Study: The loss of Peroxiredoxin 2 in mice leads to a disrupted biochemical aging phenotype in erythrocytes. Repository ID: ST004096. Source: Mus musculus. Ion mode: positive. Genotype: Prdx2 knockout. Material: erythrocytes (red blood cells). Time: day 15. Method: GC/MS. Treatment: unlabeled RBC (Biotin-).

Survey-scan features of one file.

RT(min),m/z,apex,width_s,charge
8.12,205.1,8.6e4,1,-
8.12,99.1,8.4e4,1,-
8.12,299.1,7.9e4,3,1
8.12,134.1,7.3e4,1,-
8.12,244.1,6.7e4,2,-
8.12,150.1,6.3e4,1,-
8.13,176.1,1.2e5,1,-
8.13,128.0,1.0e5,2,-
8.13,116.7,8.0e4,2,-
8.13,163.2,7.9e4,1,-
8.13,129.4,6.9e4,3,-
8.14,154.6,2.8e5,2,-
8.15,227.9,1.0e5,2,-
8.15,84.1,6.9e4,2,-
8.15,148.1,2.4e5,1,-
8.15,133.0,1.9e5,2,-
8.15,58.0,1.3e5,2,-
8.15,131.0,1.2e5,2,-
8.15,146.0,1.1e5,2,-
8.15,140.1,1.1e5,2,-
8.15,86.2,1.0e5,2,-
8.15,214.0,8.5e4,2,-
8.15,257.2,7.7e4,2,-
8.15,57.2,7.1e4,2,-
8.16,55.1,1.4e5,1,-
8.16,145.5,1.1e5,2,-
8.16,99.5,8.2e4,2,-
8.18,146.6,1.3e5,2,-
8.18,96.1,6.7e4,3,-
8.19,281.0,1.0e5,3,-
8.21,193.1,9.0e4,1,1
8.21,174.2,6.4e4,2,-
8.21,314.0,2.0e5,1,-
8.21,281.3,6.5e4,3,-
8.22,314.3,1.8e5,1,-
8.22,84.2,7.7e4,1,-
8.22,171.2,7.0e4,1,-
8.24,72.0,6.5e4,2,-
8.26,193.2,7.0e4,3,-
8.28,148.1,8.1e4,5,-
8.28,221.2,1.6e5,2,1
8.28,135.2,1.1e5,2,-
8.29,209.2,8.0e4,11,-
8.30,263.3,1.2e5,1,1
8.32,72.2,8.3e4,1,-
8.34,96.1,9.2e4,2,-
8.36,58.2,7.5e4,3,-
8.36,193.1,6.8e4,1,-
8.38,191.2,6.3e4,2,-
8.38,143.0,8.6e4,2,-
8.38,100.1,1.1e5,1,-
8.38,74.1,1.1e5,3,-
8.39,133.1,8.7e4,4,-
8.39,76.4,8.4e4,2,-
8.39,314.3,8.2e4,1,1
8.39,205.3,8.2e4,1,-
8.39,99.5,7.5e4,2,-
8.39,220.3,7.3e4,1,-
8.40,148.1,9.4e4,4,-
8.40,96.2,7.8e4,2,-
8.43,146.8,2.3e5,2,-
8.43,209.0,8.0e4,4,-
8.43,206.4,1.2e5,3,-
8.44,281.1,9.8e4,5,-
8.45,132.6,6.2e4,1,-
8.45,146.3,9.7e4,2,-
8.48,260.3,1.2e5,1,-
8.48,72.2,1.1e5,2,-
8.48,209.2,1.0e5,2,-
8.48,205.6,7.5e4,1,-
8.50,191.1,8.0e4,2,-
8.51,206.4,1.1e5,2,-
8.51,129.1,9.1e4,1,-
8.52,116.2,1.1e5,2,-
8.52,214.4,9.9e4,1,-
8.52,298.2,8.5e4,1,-
8.52,115.2,7.5e4,1,-
8.52,102.0,7.2e4,1,1
8.52,315.2,6.4e4,1,-
8.53,77.1,1.4e5,15,-
8.53,133.2,8.0e4,1,-
8.55,204.2,1.3e5,1,-
8.55,146.3,6.4e4,2,-
8.55,74.6,1.3e5,2,-
8.55,206.5,1.2e5,1,-
8.56,96.0,8.0e4,1,-
8.57,58.1,1.1e5,2,-
8.57,148.1,9.5e4,3,-
8.58,74.0,7.2e4,2,-
8.58,84.1,6.3e4,3,-
8.58,281.1,9.2e4,3,-
8.59,72.5,9.5e4,2,-
8.59,191.3,6.3e4,3,-
8.59,299.3,7.8e4,2,-
8.61,204.9,6.8e4,1,-
8.61,76.7,6.3e4,2,-
8.62,75.9,7.1e4,2,-
8.63,133.2,1.1e5,1,-
8.63,282.1,7.6e4,2,-
8.65,72.2,6.4e4,3,-
8.65,77.1,1.2e5,4,-
8.67,299.2,8.3e4,1,1
8.67,369.2,6.5e4,1,-
8.68,148.1,7.2e4,1,-
8.69,211.1,1.2e5,3,-
8.69,133.0,8.6e4,4,-
8.69,149.2,8.4e4,2,-
8.69,193.2,7.2e4,2,-
8.70,71.9,7.0e4,2,-
8.71,148.3,7.9e4,3,-
8.72,96.0,1.0e5,2,-
8.75,355.3,6.6e4,2,-
8.76,221.1,6.4e4,2,-
8.76,145.8,7.7e4,3,-
8.77,74.6,9.5e4,3,-
8.79,128.1,1.6e5,1,-
8.79,102.1,1.2e5,1,-
8.79,191.2,9.2e4,2,-
8.79,101.1,7.0e4,1,-
8.79,162.2,6.1e4,1,-
8.80,143.2,2.2e5,1,-
8.80,204.3,1.2e5,1,-
8.80,144.3,1.1e5,1,-
8.80,216.2,1.1e5,2,-
8.80,115.2,9.8e4,1,-
8.80,96.2,8.9e4,1,-
8.80,243.3,7.1e4,1,-
8.80,140.4,6.5e4,1,-
8.80,130.2,6.2e4,1,-
8.80,206.7,2.2e5,1,-
8.80,141.5,1.6e5,2,-
8.80,69.0,8.9e4,2,-
8.81,221.2,1.2e5,3,-
8.82,127.7,2.9e5,1,-
8.82,131.1,1.5e5,1,-
8.82,202.1,1.3e5,2,-
8.82,349.2,1.2e5,1,-
8.82,59.1,1.1e5,2,-
8.82,363.2,9.4e4,1,-
8.82,145.3,9.4e4,2,-
8.82,71.2,8.5e4,2,-
8.82,347.8,8.4e4,3,-
8.82,229.4,7.4e4,2,-
8.82,129.9,7.1e4,2,-
8.82,58.1,6.4e4,2,-
8.82,61.1,6.4e4,2,-
8.83,133.0,2.9e5,1,-
8.83,100.1,2.6e5,1,-
8.83,218.2,2.2e5,1,-
8.83,244.3,2.0e5,1,-
8.83,56.1,2.0e5,1,-
8.83,348.2,1.6e5,2,-
8.83,146.0,1.6e5,2,-
8.83,55.0,1.2e5,2,-
8.83,127.2,1.2e5,2,-
8.83,132.1,1.1e5,1,-
8.83,114.1,1.1e5,1,-
8.83,157.3,1.1e5,2,-
8.83,158.2,9.6e4,2,-
8.83,191.0,9.2e4,2,-
8.83,274.3,9.1e4,1,-
8.83,219.3,7.8e4,1,-
8.83,155.2,7.5e4,1,-
8.83,320.2,7.2e4,1,-
8.83,258.1,6.7e4,1,-
8.83,77.1,1.4e5,2,-
8.83,130.3,9.3e4,3,-
8.83,99.2,7.6e4,2,-
8.83,155.7,1.1e5,2,-
8.84,96.2,8.2e4,1,-
8.86,206.7,2.5e5,2,-
8.86,257.1,8.1e4,1,-
8.86,77.0,9.3e4,1,-
8.86,241.3,8.3e4,1,1
8.86,401.1,8.3e4,1,-
8.87,188.2,9.5e4,1,1
8.87,96.1,8.9e4,1,-
8.89,190.9,8.7e4,3,-
8.90,192.1,1.1e5,1,-
8.90,72.0,7.9e4,3,-
8.90,218.2,6.2e4,1,-
8.90,221.2,2.0e5,2,-
8.91,355.1,2.2e5,3,1
8.91,281.1,2.0e5,2,-
8.91,77.0,1.3e5,4,-
8.91,401.0,9.3e4,2,1
8.91,191.2,8.4e4,2,-
8.91,131.1,7.4e4,2,-
8.91,206.4,1.2e5,3,-
8.92,355.5,8.5e4,1,-
8.93,209.2,9.1e4,1,-
8.93,299.2,6.3e4,2,-
8.97,148.1,8.8e4,4,-
8.97,146.3,6.3e4,1,-
8.98,96.6,6.6e4,1,-
8.99,206.1,7.1e4,1,-
9.00,72.2,7.1e4,2,-
9.01,206.6,1.5e5,2,-
9.02,96.0,8.2e4,5,-
9.03,208.2,1.6e5,1,-
